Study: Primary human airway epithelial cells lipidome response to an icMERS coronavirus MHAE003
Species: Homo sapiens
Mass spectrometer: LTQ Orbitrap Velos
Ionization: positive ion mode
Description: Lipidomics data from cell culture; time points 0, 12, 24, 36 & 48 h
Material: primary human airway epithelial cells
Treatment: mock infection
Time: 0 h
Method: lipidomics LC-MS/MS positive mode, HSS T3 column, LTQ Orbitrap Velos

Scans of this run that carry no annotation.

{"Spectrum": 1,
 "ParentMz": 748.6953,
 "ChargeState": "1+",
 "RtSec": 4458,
 "productMz": [122.9506, 123.8721, 134.8386, 184.0731, 198.9901, 205.8351, 219.7864, 304.8569, 308.0755, 473.1631, 488.3132, 488.3340, 494.8480, 499.7414, 522.8499, 553.1531, 557.2128, 709.2983],
 "int": [3, 3, 3, 100, 3, 2, 3, 2, 3, 3, 2, 2, 3, 3, 2, 3, 3, 3]}

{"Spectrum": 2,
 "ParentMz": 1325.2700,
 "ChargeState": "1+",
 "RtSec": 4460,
 "productMz": [258.8563, 451.3275, 561.8470, 603.8594, 669.2850, 696.0603, 696.7951, 709.8695, 738.0615, 738.8433, 748.8174, 749.8184, 764.9723, 783.0146, 841.0450, 857.4058, 904.4128, 931.2451, 967.3048, 984.2491, 1000.1564, 1080.9615, 1114.2010, 1153.3287, 1248.6674, 1250.4198, 1251.1906, 1262.5959, 1263.9244, 1281.5239, 1291.9133, 1296.2148, 1305.3145, 1306.6044, 1307.6450, 1313.5780],
 "int": [11, 12, 11, 15, 12, 16, 14, 28, 20, 15, 12, 17, 100, 21, 15, 25, 15, 12, 11, 12, 19, 14, 19, 26, 20, 13, 14, 19, 22, 49, 12, 19, 12, 43, 61, 29]}

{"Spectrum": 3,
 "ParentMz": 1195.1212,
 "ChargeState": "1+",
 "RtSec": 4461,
 "productMz": [329.3714, 532.0577, 612.7542, 669.8690, 731.9492, 781.9500, 785.9983, 818.0793, 823.9886, 850.1858, 874.1682, 918.1246, 926.7201, 942.3032, 954.2150, 960.1261, 1040.2731, 1051.3595, 1082.7760, 1092.3226, 1096.6643, 1121.5660, 1134.5189, 1135.6033, 1136.5320, 1137.5532, 1138.5464, 1139.5095, 1148.1318, 1149.1833, 1159.6411, 1167.5300, 1176.6499, 1177.6688, 1178.4492, 1180.0670],
 "int": [11, 8, 7, 9, 13, 9, 8, 12, 10, 8, 13, 10, 9, 9, 9, 8, 11, 12, 9, 12, 20, 13, 7, 15, 15, 15, 7, 17, 8, 11, 14, 8, 7, 100, 78, 7]}

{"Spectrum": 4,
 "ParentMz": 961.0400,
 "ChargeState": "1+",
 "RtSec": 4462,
 "productMz": [901.0569, 908.2865, 926.2180, 942.3787, 943.4611, 944.2393, 945.2253],
 "int": [4, 9, 100, 4, 20, 70, 3]}

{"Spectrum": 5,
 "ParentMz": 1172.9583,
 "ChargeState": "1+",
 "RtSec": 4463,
 "productMz": [502.5643, 506.4600, 527.4688, 543.6126, 596.6317, 668.5667, 685.1207, 696.5710, 743.8683, 855.9941, 891.1305, 892.7850, 919.6357, 920.9064, 921.8114, 939.0110, 950.8860, 1035.2599, 1042.3601, 1047.7374, 1061.4232, 1069.5758, 1085.8384, 1091.5223, 1101.3524, 1103.2540, 1105.5997, 1115.3064, 1117.3029, 1118.1609, 1138.6512, 1152.2490, 1154.6438, 1155.5597, 1156.5544, 1167.6240],
 "int": [5, 10, 5, 8, 5, 14, 5, 5, 5, 6, 6, 5, 18, 100, 15, 7, 6, 8, 8, 6, 7, 5, 8, 7, 5, 6, 7, 5, 21, 9, 6, 10, 16, 62, 15, 18]}

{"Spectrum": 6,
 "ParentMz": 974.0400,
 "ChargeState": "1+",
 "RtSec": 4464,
 "productMz": [255.3009, 269.3083, 493.5251, 535.7372, 536.8549, 578.9925, 605.9543, 606.8132, 618.7863, 619.8979, 647.7704, 648.9681, 650.2975, 651.1770, 665.9971, 675.0248, 677.0027, 688.9128, 689.9189, 717.0131, 717.9784, 899.5938, 901.3303, 911.2859, 913.6891, 915.0704, 916.0876, 918.3915, 921.3527, 929.4346, 937.5116, 938.4619, 939.3022, 955.4050, 956.4354, 957.2810],
 "int": [3, 3, 3, 3, 3, 3, 3, 4, 3, 3, 4, 8, 3, 2, 4, 5, 3, 3, 3, 7, 9, 3, 3, 4, 5, 7, 6, 4, 4, 3, 5, 14, 53, 32, 66, 100]}

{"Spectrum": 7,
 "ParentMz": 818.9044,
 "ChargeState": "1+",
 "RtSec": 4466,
 "productMz": [106.9521, 124.9998, 156.1400, 184.0732, 185.0772, 258.2801, 268.2981, 272.2977, 282.3174, 296.3319, 300.3260, 328.3601, 338.3774, 356.3881, 506.5661, 534.5989, 562.6282, 566.6251, 590.6595, 800.8943, 818.9046],
 "int": [1, 3, 2, 56, 3, 2, 1, 1, 2, 5, 6, 1, 2, 9, 9, 7, 19, 2, 8, 14, 100]}

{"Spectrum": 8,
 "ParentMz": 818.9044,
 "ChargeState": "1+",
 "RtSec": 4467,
 "productMz": [184.1540, 562.8687, 633.8071, 758.8544, 760.9832, 773.0933, 800.4847, 801.0876, 802.0662],
 "int": [8, 5, 19, 4, 3, 5, 5, 60, 100]}

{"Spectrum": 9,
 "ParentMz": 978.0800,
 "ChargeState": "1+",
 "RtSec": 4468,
 "productMz": [847.2802, 922.1536, 923.2001, 942.3389, 943.3494, 959.4419, 960.3184, 961.0192],
 "int": [6, 3, 2, 7, 11, 8, 100, 9]}

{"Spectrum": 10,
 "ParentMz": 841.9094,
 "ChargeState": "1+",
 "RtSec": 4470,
 "productMz": [184.1466, 407.6585, 435.6954, 463.7545, 491.7624, 505.7253, 519.7389, 533.7416, 547.8358, 561.8655, 571.9042, 575.7415, 589.8206, 603.9075, 617.9164, 632.0149, 645.8997, 656.8223, 659.9045, 673.9606, 688.0541, 702.0249, 712.0537, 716.0967, 730.1593, 740.1107, 744.0953, 758.1597, 772.1063, 781.9852, 782.8314, 783.9276, 786.1066, 805.8823, 824.1019, 824.9441],
 "int": [9, 3, 7, 5, 6, 6, 5, 8, 8, 11, 3, 7, 12, 4, 7, 10, 9, 3, 10, 11, 10, 8, 3, 14, 3, 3, 6, 11, 5, 8, 3, 4, 5, 5, 100, 9]}

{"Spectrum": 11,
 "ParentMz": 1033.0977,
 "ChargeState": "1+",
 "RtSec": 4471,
 "productMz": [95.0853, 184.0732, 200.1783, 205.9370, 257.9631, 468.1890, 501.3953, 574.1713, 582.8019, 628.8723, 639.9649, 681.9938, 934.1818],
 "int": [8, 100, 5, 5, 5, 5, 6, 6, 6, 5, 5, 5, 6]}

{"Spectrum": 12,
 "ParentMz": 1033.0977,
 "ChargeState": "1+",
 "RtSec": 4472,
 "productMz": [593.0172, 596.8896, 606.9326, 634.8820, 664.9836, 678.0377, 698.9504, 704.9869, 733.0372, 733.9355, 745.9381, 759.8589, 762.9537, 776.2915, 777.0465, 909.1646, 913.1874, 923.7394, 962.3345, 968.5349, 969.6453, 970.6718, 973.1759, 975.3663, 977.2151, 980.3717, 984.0914, 988.6627, 991.2179, 997.4178, 998.6113, 1000.1714, 1003.2156, 1014.3470, 1015.3684, 1016.3187],
 "int": [7, 6, 11, 7, 13, 9, 10, 7, 11, 9, 6, 10, 6, 8, 6, 10, 7, 8, 9, 8, 6, 7, 16, 6, 11, 6, 14, 11, 8, 18, 9, 44, 6, 12, 100, 40]}

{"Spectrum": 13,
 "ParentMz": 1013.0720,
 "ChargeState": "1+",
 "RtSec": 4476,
 "productMz": [324.7929, 465.6703, 657.7762, 665.8323, 714.3903, 716.0490, 748.3636, 771.1670, 799.2627, 801.5049, 817.2216, 867.2152, 911.3364, 928.7297, 937.3153, 939.4741, 953.5016, 955.5070, 957.1300, 960.4523, 967.4270, 971.3806, 976.9679, 977.6672, 978.3920, 981.4041, 982.5883, 983.4053, 995.3356, 996.3506],
 "int": [2, 3, 3, 3, 3, 3, 3, 3, 3, 2, 2, 3, 2, 2, 3, 3, 14, 5, 15, 3, 7, 6, 3, 4, 12, 4, 3, 3, 100, 18]}

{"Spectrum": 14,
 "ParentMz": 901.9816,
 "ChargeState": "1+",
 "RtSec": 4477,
 "productMz": [547.8311, 564.9039, 575.8517, 577.7881, 579.8170, 590.9083, 595.0035, 601.8416, 603.8236, 605.7792, 629.7029, 631.7172, 647.8764, 651.0035, 659.9884, 665.0013, 666.0325, 667.0444, 842.5043, 843.2039, 844.3535, 845.1200, 857.4810, 859.3143, 868.1559, 869.3630, 871.3280, 873.3409, 884.2314, 885.2688, 886.2012],
 "int": [5, 4, 5, 7, 4, 5, 4, 4, 66, 4, 6, 2, 2, 9, 2, 2, 9, 20, 5, 6, 5, 15, 3, 4, 6, 2, 3, 2, 21, 52, 100]}

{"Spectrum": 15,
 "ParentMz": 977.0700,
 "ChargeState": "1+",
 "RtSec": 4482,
 "productMz": [621.0453, 651.7942, 677.9200, 679.9016, 924.3193, 928.2710, 941.2998, 942.3036, 958.3694, 959.3741, 960.3101],
 "int": [2, 11, 32, 2, 4, 2, 12, 25, 10, 100, 37]}

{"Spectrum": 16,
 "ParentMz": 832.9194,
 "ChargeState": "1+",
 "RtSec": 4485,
 "productMz": [184.0464, 355.2267, 548.9151, 773.0128, 787.1627, 792.3032, 798.9263, 815.0856, 816.1711],
 "int": [7, 6, 5, 15, 8, 5, 5, 100, 90]}

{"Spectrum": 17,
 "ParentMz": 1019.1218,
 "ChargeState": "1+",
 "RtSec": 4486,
 "productMz": [106.8464, 146.0683, 184.0733, 284.8850, 284.9069, 361.8239, 419.8869, 483.0721, 500.9089, 537.8386, 666.6237, 675.5054],
 "int": [66, 68, 100, 65, 64, 70, 70, 72, 75, 72, 71, 75]}

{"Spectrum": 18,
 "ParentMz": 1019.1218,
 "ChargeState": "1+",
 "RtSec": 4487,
 "productMz": [746.0253, 958.9795, 964.1830, 966.2908, 983.3909, 984.4095, 1001.3409, 1002.3643],
 "int": [2, 2, 2, 3, 8, 4, 100, 7]}

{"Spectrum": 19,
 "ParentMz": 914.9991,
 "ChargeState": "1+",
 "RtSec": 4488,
 "productMz": [193.2432, 536.9509, 563.9075, 578.8765, 592.7606, 602.8986, 605.9085, 606.9123, 648.9369, 662.9024, 690.7556, 705.0552, 733.0541, 774.9968, 789.2471, 817.0520, 826.9507, 831.1677, 841.2142, 854.1792, 855.0698, 856.1683, 857.3207, 858.2936, 859.1818, 865.2566, 869.2765, 871.2205, 873.3694, 879.1226, 880.2461, 881.2898, 882.2996, 883.2909, 897.1230, 898.2433],
 "int": [2, 5, 3, 5, 4, 3, 2, 3, 3, 2, 4, 4, 3, 8, 6, 15, 3, 5, 3, 3, 10, 5, 15, 4, 6, 5, 3, 3, 9, 15, 42, 2, 2, 5, 100, 82]}

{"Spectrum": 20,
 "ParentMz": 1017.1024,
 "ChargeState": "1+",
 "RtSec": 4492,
 "productMz": [455.6796, 527.1980, 550.2827, 578.2186, 624.0211, 688.9102, 705.2360, 717.9889, 749.1284, 761.4042, 779.3928, 815.2100, 818.3063, 830.9081, 835.0881, 915.2930, 928.6636, 932.9130, 941.5205, 942.7196, 945.2356, 954.2875, 955.1748, 957.2531, 958.1528, 959.0692, 962.5105, 964.4048, 971.4022, 981.3208, 982.3527, 983.1797, 990.4419, 999.3641, 1000.3363, 1001.0819],
 "int": [4, 5, 5, 4, 5, 4, 4, 10, 4, 7, 5, 7, 4, 5, 5, 7, 4, 4, 14, 7, 10, 5, 6, 13, 14, 6, 6, 19, 5, 8, 38, 7, 5, 100, 82, 5]}

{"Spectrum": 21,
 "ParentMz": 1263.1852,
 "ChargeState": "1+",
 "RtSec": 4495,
 "productMz": [347.3931, 464.6755, 497.3875, 532.7837, 544.8353, 546.7277, 583.7202, 599.8037, 613.8154, 635.6937, 653.8181, 790.9362, 819.0120, 822.8601, 837.3330, 851.2184, 859.2047, 887.0490, 955.1787, 961.1870, 1029.2285, 1079.5654, 1090.5045, 1097.4645, 1141.5845, 1165.5367, 1176.5955, 1202.8530, 1204.6414, 1214.0865, 1228.7065, 1234.0890, 1236.6873, 1245.6747, 1246.5823, 1247.5255],
 "int": [6, 5, 4, 4, 4, 6, 4, 4, 4, 3, 4, 4, 4, 4, 5, 4, 5, 4, 5, 5, 4, 6, 4, 4, 6, 5, 4, 4, 7, 4, 4, 11, 4, 14, 25, 100]}

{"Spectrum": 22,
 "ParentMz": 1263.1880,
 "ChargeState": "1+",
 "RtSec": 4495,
 "productMz": [317.2968, 381.8043, 407.6954, 463.7047, 465.5439, 491.5870, 493.9123, 517.7714, 529.8196, 545.7816, 549.8451, 551.7795, 559.7809, 603.9827, 623.9199, 667.9875, 687.9305, 707.8918, 713.9725, 736.2147, 764.1270, 792.0189, 886.3254, 918.1223, 1022.3533, 1028.3187, 1090.2512, 1164.4945, 1175.5033, 1201.6991, 1203.6689, 1204.7240, 1205.8792, 1244.7218, 1245.7538, 1246.5538],
 "int": [3, 3, 5, 3, 6, 3, 3, 3, 4, 3, 3, 3, 4, 4, 6, 10, 6, 5, 5, 4, 5, 4, 6, 3, 4, 4, 4, 8, 3, 4, 5, 5, 7, 8, 34, 100]}

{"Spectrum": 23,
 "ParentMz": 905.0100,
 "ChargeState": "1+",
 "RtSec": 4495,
 "productMz": [103.9703, 106.9137, 184.0751, 215.8564, 296.3300, 312.1863, 327.9462, 333.2903, 344.8563, 352.3936, 353.3988, 356.3962, 382.0063, 436.1254, 520.8434, 576.6417, 577.6426, 585.7783, 590.6597, 591.6631, 592.6683, 594.6550, 595.6564, 618.7129, 643.6853, 646.7187, 647.7249, 648.7297, 695.5682, 775.2658, 885.9907, 886.9915, 905.0098],
 "int": [2, 2, 2, 2, 4, 2, 2, 2, 2, 5, 5, 2, 2, 2, 2, 3, 4, 2, 26, 50, 13, 4, 6, 2, 2, 10, 29, 8, 2, 2, 40, 16, 100]}

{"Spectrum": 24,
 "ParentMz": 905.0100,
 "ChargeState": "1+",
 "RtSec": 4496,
 "productMz": [591.9292, 603.6985, 604.9019, 605.7238, 845.2327, 846.0170, 846.9091, 886.2644, 887.2993, 888.1875],
 "int": [7, 6, 6, 22, 7, 4, 5, 21, 39, 100]}

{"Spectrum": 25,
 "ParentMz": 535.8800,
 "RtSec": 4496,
 "productMz": [149.0448, 167.0552, 221.0844, 223.0627, 239.0937, 281.0508, 299.0616, 302.9081, 304.9022, 320.9192, 322.9147, 344.9762, 358.8432, 359.0283, 374.8368, 392.8518, 415.0362, 417.8569, 419.8504, 433.8485, 434.8615, 451.8620, 453.8597, 475.8738, 476.8698, 493.8832, 494.8819, 503.1037, 535.8812],
 "int": [16, 7, 4, 3, 3, 24, 46, 7, 4, 16, 9, 6, 8, 7, 3, 6, 25, 39, 4, 6, 10, 11, 3, 8, 100, 4, 5, 5, 3]}

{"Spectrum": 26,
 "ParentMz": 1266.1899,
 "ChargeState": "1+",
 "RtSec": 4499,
 "productMz": [464.4694, 519.9452, 544.5831, 606.0430, 669.0168, 669.8160, 681.8427, 709.7734, 758.0397, 813.1519, 888.0326, 895.1985, 928.8353, 935.2439, 980.3232, 1005.9930, 1038.3756, 1080.5640, 1092.2571, 1117.4946, 1126.2683, 1145.4220, 1164.5753, 1167.4924, 1188.8213, 1205.5691, 1206.6366, 1207.2482, 1208.1136, 1221.2433, 1234.8823, 1236.5087, 1247.9830, 1248.9615, 1249.7965, 1258.4338],
 "int": [8, 10, 7, 13, 7, 7, 8, 8, 14, 8, 17, 11, 8, 7, 8, 9, 9, 18, 14, 8, 11, 8, 8, 8, 8, 7, 30, 7, 33, 12, 14, 22, 50, 87, 100, 13]}

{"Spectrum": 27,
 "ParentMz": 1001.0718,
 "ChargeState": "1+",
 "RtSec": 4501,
 "productMz": [538.8181, 676.9851, 716.9399, 899.1592, 916.2164, 927.3199, 941.3231, 942.0897, 945.1301, 948.3307, 955.1697, 959.1428, 965.5316, 966.2833, 983.3636, 984.3394, 985.3894],
 "int": [16, 3, 2, 2, 2, 10, 9, 3, 3, 15, 4, 2, 12, 100, 58, 42, 2]}

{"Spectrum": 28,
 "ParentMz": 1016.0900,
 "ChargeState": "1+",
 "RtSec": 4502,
 "productMz": [217.1964, 357.4276, 461.7103, 508.0408, 555.7843, 604.1112, 618.9560, 688.7015, 691.8342, 703.9645, 708.0911, 717.1837, 822.0416, 846.2458, 858.3186, 860.2832, 912.2491, 926.3298, 928.2192, 929.0375, 941.1359, 953.3552, 955.5011, 956.1525, 957.0410, 958.2380, 960.3588, 970.5736, 974.3685, 980.4152, 981.3467, 986.0428, 988.7102, 991.5603, 998.3551, 999.3719],
 "int": [9, 5, 5, 5, 7, 5, 5, 6, 5, 5, 7, 8, 6, 6, 5, 6, 5, 5, 5, 5, 5, 6, 6, 25, 8, 11, 9, 8, 8, 17, 49, 7, 7, 7, 100, 59]}

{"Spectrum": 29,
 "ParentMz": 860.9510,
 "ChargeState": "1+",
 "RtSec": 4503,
 "productMz": [149.0954, 184.0731, 282.3163, 300.3259, 322.4021, 328.3560, 338.3773, 354.3764, 355.3763, 356.3885, 418.3759, 419.4598, 490.6735, 601.4020, 684.7759, 752.7403, 764.5728, 772.6599, 773.5084, 860.9484],
 "int": [2, 26, 5, 57, 3, 8, 7, 3, 3, 39, 3, 3, 2, 3, 3, 3, 3, 3, 3, 100]}

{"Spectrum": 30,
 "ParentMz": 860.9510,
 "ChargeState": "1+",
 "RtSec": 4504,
 "productMz": [675.9362, 800.9073, 815.1470, 817.5217, 842.3690, 843.3179, 844.1715],
 "int": [5, 2, 4, 2, 11, 35, 100]}

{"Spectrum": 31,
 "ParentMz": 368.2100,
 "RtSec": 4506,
 "productMz": [132.1628, 132.8993, 326.3925, 340.7324, 351.4324],
 "int": [100, 5, 2, 6, 7]}

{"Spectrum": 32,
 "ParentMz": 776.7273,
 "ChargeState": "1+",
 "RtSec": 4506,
 "productMz": [164.0083, 184.0732, 185.0764, 270.3155, 271.3164, 272.2921, 282.3185, 296.3319, 300.3257, 492.5476, 520.5816, 576.6402, 758.8503],
 "int": [3, 100, 2, 8, 4, 3, 2, 3, 13, 3, 5, 3, 2]}

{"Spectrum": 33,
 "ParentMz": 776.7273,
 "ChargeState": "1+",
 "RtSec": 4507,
 "productMz": [184.1422, 492.7335, 520.8489, 591.7522, 633.6776, 635.8219, 652.8457, 657.8330, 689.0685, 692.9399, 715.8843, 716.7925, 717.7651, 718.7555, 720.1233, 723.8365, 731.2024, 733.5792, 734.6490, 741.8789, 748.8840, 758.8831, 760.0039],
 "int": [13, 13, 15, 8, 4, 8, 6, 3, 3, 3, 4, 8, 5, 21, 3, 3, 5, 18, 5, 9, 3, 80, 100]}

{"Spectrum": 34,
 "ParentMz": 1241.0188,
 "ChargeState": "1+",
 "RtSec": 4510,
 "productMz": [524.3737, 573.6584, 578.9572, 634.7087, 639.9362, 673.6942, 680.7692, 681.9793, 925.3324, 957.2295, 959.9448, 1019.7549, 1052.4907, 1082.1735, 1088.3740, 1092.7965, 1125.6688, 1128.3247, 1152.5048, 1162.9247, 1163.8872, 1180.5203, 1182.1483, 1183.5071, 1184.4335, 1186.4647, 1193.0349, 1195.6117, 1196.4303, 1197.5934, 1198.6582, 1204.9902, 1206.7684, 1223.7802, 1224.5327, 1225.6689],
 "int": [11, 8, 6, 7, 11, 7, 14, 20, 7, 9, 6, 8, 9, 16, 8, 10, 7, 6, 7, 21, 10, 22, 20, 6, 10, 20, 6, 14, 7, 16, 7, 8, 10, 17, 100, 22]}

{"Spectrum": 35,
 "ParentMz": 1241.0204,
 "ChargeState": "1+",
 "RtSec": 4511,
 "productMz": [349.3660, 609.1005, 637.0941, 638.6317, 666.7240, 680.8547, 681.8214, 720.9303, 723.0087, 773.0317, 889.1736, 938.6855, 983.4009, 987.9474, 991.3657, 1020.9165, 1065.1901, 1077.6472, 1092.1577, 1097.8190, 1112.3864, 1138.5276, 1155.8074, 1163.3656, 1165.4784, 1167.8345, 1174.5879, 1181.4641, 1182.9729, 1185.4551, 1204.5620, 1205.8020, 1212.6173, 1213.5698, 1223.3903, 1224.4163],
 "int": [3, 3, 4, 4, 5, 21, 3, 5, 6, 3, 6, 4, 4, 3, 3, 3, 8, 3, 7, 3, 3, 5, 5, 3, 7, 10, 3, 18, 6, 4, 7, 12, 3, 4, 100, 16]}

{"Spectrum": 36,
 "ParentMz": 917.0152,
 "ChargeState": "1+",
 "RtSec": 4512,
 "productMz": [576.9315, 595.0159, 604.9496, 651.0403, 803.2502, 818.3165, 830.0027, 857.0127, 858.0278, 859.1414, 874.4944, 875.2469, 881.3710, 882.2047, 887.3584, 898.4482, 899.4149, 900.2916],
 "int": [6, 4, 3, 2, 2, 2, 3, 6, 3, 2, 2, 3, 3, 7, 3, 10, 55, 100]}

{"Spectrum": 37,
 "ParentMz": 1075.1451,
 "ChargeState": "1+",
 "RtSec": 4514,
 "productMz": [234.2100, 515.4454, 597.6071, 620.9905, 706.6963, 750.0996, 757.7963, 767.8618, 818.2892, 905.1417, 922.1962, 943.2252, 968.3477, 971.3674, 984.7506, 987.5990, 990.2941, 992.4790, 998.1156, 1010.3865, 1012.3035, 1015.1617, 1016.0007, 1022.4268, 1026.8425, 1028.1903, 1029.1249, 1030.1119, 1031.1130, 1032.7488, 1039.4457, 1040.3922, 1056.6486, 1057.3448, 1058.2866, 1059.0315],
 "int": [5, 6, 6, 6, 4, 5, 4, 5, 5, 4, 5, 4, 7, 6, 7, 9, 8, 8, 52, 17, 12, 15, 4, 11, 6, 100, 10, 7, 5, 6, 7, 16, 23, 53, 34, 5]}

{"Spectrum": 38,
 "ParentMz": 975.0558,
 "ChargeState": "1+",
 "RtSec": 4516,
 "productMz": [201.2458, 916.0244, 917.0974, 918.1304, 923.3887, 941.3218, 957.6997, 958.3687, 959.2892],
 "int": [2, 4, 3, 2, 2, 5, 4, 12, 100]}

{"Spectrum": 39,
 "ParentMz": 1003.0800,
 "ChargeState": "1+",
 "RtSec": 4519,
 "productMz": [646.1719, 648.7340, 731.9973, 732.7051, 736.8550, 815.0880, 817.7212, 834.1401, 839.3174, 902.7357, 926.9045, 929.4717, 935.2484, 941.7449, 943.2145, 944.0161, 945.2366, 947.5747, 950.4042, 956.6835, 958.8406, 961.2991, 966.8774, 968.3477, 969.3347, 985.3450, 986.3173, 987.6626],
 "int": [3, 2, 3, 3, 3, 3, 3, 3, 2, 2, 2, 3, 3, 3, 8, 5, 4, 3, 5, 3, 4, 3, 5, 35, 3, 39, 100, 4]}

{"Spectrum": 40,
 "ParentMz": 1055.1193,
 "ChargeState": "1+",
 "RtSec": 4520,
 "productMz": [281.1906, 732.4644, 743.2703, 788.8038, 798.7419, 803.8055, 815.2614, 886.2329, 950.6050, 953.1913, 954.4028, 956.3992, 962.3798, 963.9673, 967.7690, 980.3512, 981.6357, 984.4050, 994.4891, 995.3885, 996.4655, 998.0652, 999.2207, 1000.3029, 1006.9081, 1010.3322, 1012.1281, 1013.3180, 1015.0487, 1020.4834, 1021.2484, 1022.3966, 1024.1664, 1038.2756, 1039.2712, 1040.4055],
 "int": [3, 4, 4, 3, 3, 13, 6, 3, 3, 5, 4, 5, 3, 3, 6, 5, 3, 3, 3, 3, 12, 8, 5, 6, 5, 10, 4, 5, 4, 11, 18, 3, 6, 100, 19, 4]}
